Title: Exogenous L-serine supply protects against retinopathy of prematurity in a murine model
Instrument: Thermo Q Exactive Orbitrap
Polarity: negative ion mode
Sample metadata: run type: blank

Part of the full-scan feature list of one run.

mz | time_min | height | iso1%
97.003 | 3.30 | 1.2e4 | -
227.092 | 3.30 | 1.2e4 | -
273.110 | 3.30 | 1.2e4 | -
153.077 | 3.30 | 1.2e4 | -
187.168 | 3.30 | 8.3e3 | -
194.972 | 3.32 | 2.1e4 | -
199.133 | 3.32 | 2.0e4 | -
145.014 | 3.32 | 1.2e4 | -
233.983 | 3.32 | 1.2e4 | -
83.043 | 3.32 | 1.2e4 | -
103.029 | 3.32 | 1.1e4 | -
215.056 | 3.32 | 9.5e3 | -
203.868 | 3.34 | 3.5e4 | -
212.833 | 3.34 | 2.4e4 | -
331.190 | 3.34 | 1.6e4 | -
251.994 | 3.34 | 1.3e4 | -
136.862 | 3.34 | 1.0e4 | -
258.110 | 3.34 | 1.0e4 | -
271.130 | 3.34 | 9.6e3 | -
185.117 | 3.36 | 3.3e4 | -
400.093 | 3.39 | 3.0e4 | -
198.864 | 3.41 | 1.5e4 | -
208.933 | 3.41 | 1.2e4 | -
313.930 | 3.41 | 8.9e3 | -
107.933 | 3.43 | 4.4e4 | -
214.832 | 3.43 | 2.0e4 | -
203.833 | 3.43 | 1.6e4 | -
221.029 | 3.45 | 1.8e4 | -
121.003 | 3.45 | 8.6e3 | -
129.032 | 3.45 | 7.4e3 | -
156.943 | 3.47 | 2.3e4 | -
233.923 | 3.47 | 2.2e4 | -
256.960 | 3.47 | 1.9e4 | -
205.831 | 3.47 | 1.7e4 | -
206.104 | 3.47 | 1.6e4 | -
199.006 | 3.47 | 1.3e4 | -
327.189 | 3.47 | 1.2e4 | -
135.019 | 3.47 | 1.2e4 | -
183.030 | 3.47 | 8.3e3 | -
155.945 | 3.50 | 4.0e4 | -
137.023 | 3.50 | 1.8e4 | -
139.006 | 3.50 | 1.7e4 | -
137.026 | 3.50 | 1.4e4 | -
198.990 | 3.50 | 1.2e4 | -
165.054 | 3.52 | 1.5e4 | -
235.952 | 3.52 | 1.4e4 | -
78.334 | 3.52 | 8.4e3 | -
134.972 | 3.54 | 2.1e4 | -
217.835 | 3.54 | 1.6e4 | -
202.108 | 3.54 | 1.4e4 | -
127.896 | 3.54 | 1.3e4 | -
151.039 | 3.54 | 1.2e4 | -
232.119 | 3.54 | 9.7e3 | -
499.148 | 3.56 | 2.5e4 | -
129.054 | 3.56 | 2.2e4 | -
210.913 | 3.56 | 1.8e4 | -
234.920 | 3.56 | 1.7e4 | -
88.467 | 3.56 | 1.5e4 | -
293.890 | 3.56 | 1.3e4 | -
148.087 | 3.56 | 1.3e4 | -
128.034 | 3.56 | 1.2e4 | -
94.996 | 3.58 | 3.9e4 | -
204.999 | 3.58 | 3.9e4 | -
310.901 | 3.58 | 3.7e4 | -
166.975 | 3.58 | 3.0e4 | -
84.467 | 3.58 | 2.3e4 | -
121.028 | 3.58 | 2.1e4 | -
299.148 | 3.58 | 1.7e4 | -
169.969 | 3.58 | 1.7e4 | -
203.075 | 3.58 | 1.5e4 | -
826.452 | 3.58 | 1.4e4 | -
89.023 | 3.58 | 1.1e4 | -
242.078 | 3.58 | 9.9e3 | -
370.868 | 3.58 | 9.6e3 | -
279.600 | 3.58 | 9.6e3 | -
200.950 | 3.58 | 9.3e3 | -
280.094 | 3.58 | 9.0e3 | -
88.430 | 3.58 | 8.1e3 | -
143.081 | 3.58 | 8.0e3 | -
150.000 | 3.61 | 3.1e4 | -
100.984 | 3.61 | 1.7e4 | -
121.989 | 3.61 | 1.4e4 | -
164.970 | 3.61 | 1.4e4 | -
118.993 | 3.61 | 9.0e3 | -
683.019 | 3.63 | 1.2e4 | -
82.048 | 3.63 | 1.2e4 | -
254.911 | 3.63 | 1.2e4 | -
462.196 | 3.63 | 1.1e4 | -
79.956 | 3.63 | 1.0e4 | -
233.103 | 3.63 | 9.1e3 | -
308.125 | 3.63 | 8.6e3 | -
181.973 | 3.65 | 3.8e4 | -
288.037 | 3.65 | 2.5e4 | -
175.097 | 3.65 | 1.9e4 | -
260.114 | 3.65 | 1.2e4 | -
184.069 | 3.65 | 1.1e4 | -
94.963 | 3.67 | 3.9e4 | -
197.968 | 3.67 | 1.8e4 | -
254.104 | 3.67 | 1.2e4 | -
76.957 | 3.67 | 1.2e4 | -
162.902 | 3.70 | 3.3e4 | -
171.011 | 3.70 | 1.6e4 | -
150.049 | 3.70 | 1.2e4 | -
164.899 | 3.72 | 2.6e4 | -
513.164 | 3.72 | 2.2e4 | -
101.060 | 3.72 | 1.4e4 | -
279.597 | 3.72 | 8.7e3 | -
176.928 | 3.74 | 1.5e4 | -
234.931 | 3.74 | 1.1e4 | -
311.901 | 3.74 | 9.3e3 | -
485.133 | 3.78 | 3.5e4 | -
107.933 | 3.78 | 2.5e4 | -
282.251 | 3.78 | 1.9e4 | -
573.896 | 3.78 | 1.5e4 | -
183.030 | 3.78 | 1.3e4 | -
159.008 | 3.78 | 1.3e4 | -
327.190 | 3.78 | 1.1e4 | -
323.168 | 3.78 | 1.1e4 | -
353.215 | 3.78 | 7.3e3 | -
115.075 | 3.80 | 3.9e4 | -
148.999 | 3.80 | 3.2e4 | -
294.110 | 3.80 | 1.4e4 | -
221.103 | 3.80 | 1.2e4 | -
214.832 | 3.80 | 1.0e4 | -
94.996 | 3.83 | 4.1e4 | -
131.060 | 3.83 | 2.5e4 | -
178.982 | 3.83 | 2.1e4 | -
206.103 | 3.83 | 1.2e4 | -
341.205 | 3.83 | 1.1e4 | -
166.097 | 3.83 | 8.1e3 | -
222.077 | 3.85 | 3.7e4 | -
213.077 | 3.85 | 3.6e4 | -
267.099 | 3.85 | 3.0e4 | -
187.098 | 3.85 | 2.7e4 | -
226.109 | 3.85 | 2.7e4 | -
199.098 | 3.85 | 2.6e4 | -
235.073 | 3.85 | 2.2e4 | -
241.120 | 3.85 | 2.2e4 | -
192.076 | 3.85 | 2.2e4 | -
203.075 | 3.85 | 1.9e4 | -
227.093 | 3.85 | 1.8e4 | -
281.114 | 3.85 | 1.7e4 | -
259.094 | 3.85 | 1.6e4 | -
236.093 | 3.85 | 1.6e4 | -
120.032 | 3.85 | 1.6e4 | -
231.088 | 3.85 | 1.6e4 | -
148.087 | 3.85 | 1.5e4 | -
194.092 | 3.85 | 1.5e4 | -
258.099 | 3.85 | 1.4e4 | -
156.030 | 3.85 | 1.4e4 | -
126.066 | 3.85 | 1.4e4 | -
157.059 | 3.85 | 1.4e4 | -
271.094 | 3.85 | 1.3e4 | -
256.119 | 3.85 | 1.3e4 | -
239.068 | 3.85 | 1.3e4 | -
215.075 | 3.85 | 1.2e4 | -
188.064 | 3.85 | 1.2e4 | -
238.072 | 3.85 | 1.2e4 | -
242.115 | 3.85 | 1.2e4 | -
131.008 | 3.85 | 9.0e3 | -
208.083 | 3.85 | 8.9e3 | -
145.082 | 3.85 | 8.3e3 | -
186.085 | 3.89 | 1.1e4 | -
91.013 | 3.89 | 1.0e4 | -
131.070 | 3.92 | 2.5e4 | -
76.981 | 3.92 | 1.2e4 | -
205.091 | 3.92 | 1.0e4 | -
84.467 | 3.94 | 2.2e4 | -
254.115 | 3.94 | 1.8e4 | -
109.060 | 3.94 | 1.5e4 | -
91.045 | 3.94 | 1.4e4 | -
273.110 | 3.94 | 1.4e4 | -
108.046 | 3.94 | 1.3e4 | -
198.041 | 3.94 | 1.3e4 | -
131.062 | 3.94 | 8.9e3 | -
212.833 | 3.96 | 1.4e4 | -
73.028 | 3.96 | 1.2e4 | -
158.058 | 3.96 | 1.1e4 | -
195.087 | 3.96 | 1.1e4 | -
471.117 | 3.96 | 9.6e3 | -
283.350 | 3.96 | 7.5e3 | -
93.000 | 3.98 | 2.3e4 | -
93.018 | 3.98 | 1.5e4 | -
134.863 | 3.98 | 1.5e4 | -
279.110 | 3.98 | 1.2e4 | -
102.008 | 3.98 | 1.2e4 | -
153.029 | 4.01 | 1.7e4 | -
103.029 | 4.01 | 1.5e4 | -
145.014 | 4.01 | 1.2e4 | -
180.040 | 4.01 | 1.2e4 | -
105.980 | 4.01 | 1.0e4 | -
107.063 | 4.01 | 9.2e3 | -
92.020 | 4.03 | 2.4e4 | -
69.900 | 4.03 | 1.3e4 | -
103.039 | 4.03 | 1.3e4 | -
78.334 | 4.03 | 1.1e4 | -
143.081 | 4.06 | 1.3e4 | -
125.054 | 4.06 | 1.1e4 | -
327.190 | 4.08 | 1.2e4 | -
280.130 | 4.08 | 1.2e4 | -
161.053 | 4.08 | 1.1e4 | -
248.114 | 4.08 | 1.0e4 | -
305.126 | 4.08 | 8.8e3 | -
257.239 | 4.12 | 1.6e4 | -
293.890 | 4.12 | 1.2e4 | -
87.044 | 4.12 | 1.2e4 | -
125.899 | 4.14 | 2.3e4 | -
471.117 | 4.14 | 9.0e3 | -
258.920 | 4.17 | 1.7e4 | -
121.027 | 4.19 | 2.0e4 | -
183.010 | 4.19 | 1.3e4 | -
163.069 | 4.21 | 2.1e4 | -
172.087 | 4.21 | 1.5e4 | -
160.025 | 4.21 | 1.4e4 | -
215.075 | 4.21 | 1.3e4 | -
176.928 | 4.21 | 1.2e4 | -
117.927 | 4.21 | 1.0e4 | -
173.057 | 4.23 | 2.0e4 | -
232.119 | 4.23 | 1.6e4 | -
284.126 | 4.23 | 1.4e4 | -
242.115 | 4.23 | 1.2e4 | -
88.466 | 4.26 | 1.9e4 | -
204.051 | 4.26 | 1.5e4 | -
108.046 | 4.26 | 1.5e4 | -
247.094 | 4.26 | 1.4e4 | -
134.009 | 4.26 | 1.4e4 | -
82.048 | 4.26 | 1.3e4 | -
226.092 | 4.26 | 1.3e4 | -
185.065 | 4.26 | 1.2e4 | -
188.064 | 4.26 | 1.2e4 | -
115.548 | 4.26 | 1.1e4 | -
69.874 | 4.26 | 8.9e3 | -
109.051 | 4.28 | 3.3e4 | -
137.071 | 4.28 | 2.9e4 | -
191.075 | 4.28 | 2.7e4 | -
83.038 | 4.28 | 2.5e4 | -
256.094 | 4.28 | 2.3e4 | -
157.086 | 4.28 | 2.0e4 | -
84.466 | 4.28 | 2.0e4 | -
105.032 | 4.28 | 1.9e4 | -
108.044 | 4.28 | 1.9e4 | -
174.085 | 4.28 | 1.9e4 | -
228.099 | 4.28 | 1.8e4 | -
125.054 | 4.28 | 1.7e4 | -
147.074 | 4.28 | 1.6e4 | -
573.921 | 4.28 | 1.5e4 | -
242.078 | 4.28 | 1.4e4 | -
273.110 | 4.28 | 1.4e4 | -
462.189 | 4.28 | 1.4e4 | -
132.083 | 4.28 | 1.3e4 | -
148.087 | 4.28 | 1.3e4 | -
262.084 | 4.28 | 1.2e4 | -
277.001 | 4.28 | 1.2e4 | -
198.041 | 4.28 | 1.2e4 | -
353.865 | 4.28 | 1.2e4 | -
629.091 | 4.28 | 1.2e4 | -
279.597 | 4.28 | 1.0e4 | -
215.056 | 4.28 | 9.0e3 | -
226.083 | 4.30 | 2.9e4 | -
78.365 | 4.30 | 2.0e4 | -
217.108 | 4.30 | 1.7e4 | -
109.019 | 4.30 | 1.7e4 | -
121.003 | 4.30 | 1.6e4 | -
111.038 | 4.30 | 1.5e4 | -
195.087 | 4.30 | 1.5e4 | -
178.097 | 4.30 | 1.4e4 | -
244.094 | 4.30 | 1.4e4 | -
139.069 | 4.30 | 1.4e4 | -
132.028 | 4.30 | 1.2e4 | -
235.952 | 4.30 | 1.2e4 | -
209.057 | 4.30 | 1.1e4 | -
100.656 | 4.30 | 1.1e4 | -
146.048 | 4.30 | 1.0e4 | -
144.047 | 4.32 | 2.4e4 | -
192.015 | 4.32 | 2.3e4 | -
190.080 | 4.32 | 2.1e4 | -
78.365 | 4.32 | 1.9e4 | -
99.055 | 4.32 | 1.8e4 | -
88.466 | 4.32 | 1.4e4 | -
280.131 | 4.32 | 1.2e4 | -
160.087 | 4.34 | 2.0e4 | -
83.037 | 4.34 | 1.9e4 | -
194.972 | 4.34 | 1.4e4 | -
279.110 | 4.34 | 1.2e4 | -
214.831 | 4.34 | 1.2e4 | -
341.206 | 4.34 | 1.2e4 | -
255.305 | 4.34 | 9.1e3 | -
130.930 | 4.37 | 1.4e4 | -
183.030 | 4.37 | 1.0e4 | -
174.961 | 4.39 | 1.1e4 | -
85.998 | 4.41 | 2.3e4 | -
134.972 | 4.41 | 1.4e4 | -
311.295 | 4.41 | 1.4e4 | -
235.073 | 4.41 | 1.2e4 | -
154.061 | 4.43 | 4.4e4 | -
218.067 | 4.43 | 4.3e4 | -
168.040 | 4.43 | 4.1e4 | -
94.003 | 4.43 | 4.0e4 | -
206.067 | 4.43 | 4.0e4 | -
203.056 | 4.43 | 4.0e4 | -
149.034 | 4.43 | 3.9e4 | -
162.029 | 4.43 | 3.8e4 | -
167.056 | 4.43 | 3.4e4 | -
156.939 | 4.43 | 3.3e4 | -
136.014 | 4.43 | 3.2e4 | -
189.040 | 4.43 | 3.0e4 | -
190.061 | 4.43 | 2.8e4 | -
153.040 | 4.43 | 2.8e4 | -
85.003 | 4.43 | 2.7e4 | -
244.083 | 4.43 | 2.6e4 | -
93.019 | 4.43 | 2.6e4 | -
230.067 | 4.43 | 2.5e4 | -
126.066 | 4.43 | 2.5e4 | -
153.065 | 4.43 | 2.4e4 | -
203.067 | 4.43 | 2.3e4 | -
129.031 | 4.43 | 2.3e4 | -
96.019 | 4.43 | 2.2e4 | -
128.034 | 4.43 | 2.2e4 | -
109.003 | 4.43 | 2.1e4 | -
74.023 | 4.43 | 2.0e4 | -
85.039 | 4.43 | 1.8e4 | -
132.030 | 4.43 | 1.6e4 | -
242.067 | 4.43 | 1.6e4 | -
162.041 | 4.43 | 1.6e4 | -
206.103 | 4.43 | 1.5e4 | -
153.077 | 4.43 | 1.5e4 | -
131.008 | 4.43 | 1.5e4 | -
163.050 | 4.43 | 1.4e4 | -
183.051 | 4.43 | 1.3e4 | -
239.067 | 4.43 | 1.3e4 | -
260.114 | 4.43 | 1.2e4 | -
75.008 | 4.45 | 2.1e4 | -
203.868 | 4.45 | 1.8e4 | -
83.043 | 4.45 | 1.1e4 | -
88.468 | 4.45 | 1.1e4 | -
162.053 | 4.45 | 1.1e4 | -
227.093 | 4.45 | 9.8e3 | -
176.928 | 4.47 | 1.2e4 | -
105.980 | 4.47 | 1.2e4 | -
145.014 | 4.47 | 1.0e4 | -
327.190 | 4.50 | 1.1e4 | -
101.060 | 4.52 | 4.3e4 | -
150.049 | 4.52 | 1.2e4 | -
280.094 | 4.52 | 1.1e4 | -
285.109 | 4.52 | 1.1e4 | -
161.053 | 4.52 | 1.0e4 | -
277.001 | 4.52 | 9.2e3 | -
248.114 | 4.52 | 9.1e3 | -
94.962 | 4.54 | 3.7e4 | -
401.077 | 4.54 | 1.4e4 | -
267.232 | 4.54 | 1.3e4 | -
323.168 | 4.54 | 1.1e4 | -
255.158 | 4.54 | 9.0e3 | -
219.099 | 4.56 | 9.3e3 | -
204.051 | 4.58 | 1.7e4 | -
202.108 | 4.58 | 1.6e4 | -
217.072 | 4.61 | 2.0e4 | -
259.094 | 4.61 | 1.7e4 | -
217.091 | 4.61 | 1.6e4 | -
120.031 | 4.61 | 1.2e4 | -
108.027 | 4.61 | 1.2e4 | -
238.109 | 4.61 | 1.1e4 | -
143.081 | 4.61 | 1.0e4 | -
188.065 | 4.63 | 1.3e4 | -
258.110 | 4.63 | 1.2e4 | -
143.048 | 4.63 | 1.2e4 | -
245.078 | 4.63 | 1.1e4 | -
213.096 | 4.63 | 1.1e4 | -
127.896 | 4.63 | 1.0e4 | -
203.075 | 4.67 | 1.3e4 | -
97.051 | 4.67 | 1.0e4 | -
204.123 | 4.67 | 1.0e4 | -
190.097 | 4.67 | 1.0e4 | -
308.126 | 4.67 | 8.5e3 | -
85.003 | 4.69 | 1.3e4 | -
221.103 | 4.69 | 1.2e4 | -
192.051 | 4.69 | 1.0e4 | -
323.168 | 4.69 | 1.0e4 | -
107.063 | 4.69 | 8.3e3 | -
94.996 | 4.72 | 3.5e4 | -
139.006 | 4.72 | 1.7e4 | -
101.005 | 4.72 | 1.1e4 | -
134.008 | 4.72 | 1.0e4 | -
281.115 | 4.76 | 1.5e4 | -
128.940 | 4.76 | 1.2e4 | -
146.048 | 4.76 | 8.1e3 | -
121.028 | 4.78 | 4.3e4 | -
284.126 | 4.78 | 1.3e4 | -
337.183 | 4.78 | 1.1e4 | -
629.091 | 4.78 | 8.2e3 | -
174.085 | 4.80 | 1.3e4 | -
178.097 | 4.80 | 1.2e4 | -
91.013 | 4.80 | 1.2e4 | -
126.055 | 4.80 | 7.3e3 | -
72.008 | 4.80 | 7.1e3 | -
166.053 | 4.83 | 2.9e4 | -
208.933 | 4.83 | 1.4e4 | -
151.006 | 4.83 | 1.2e4 | -
471.116 | 4.83 | 1.2e4 | -
153.029 | 4.83 | 1.0e4 | -
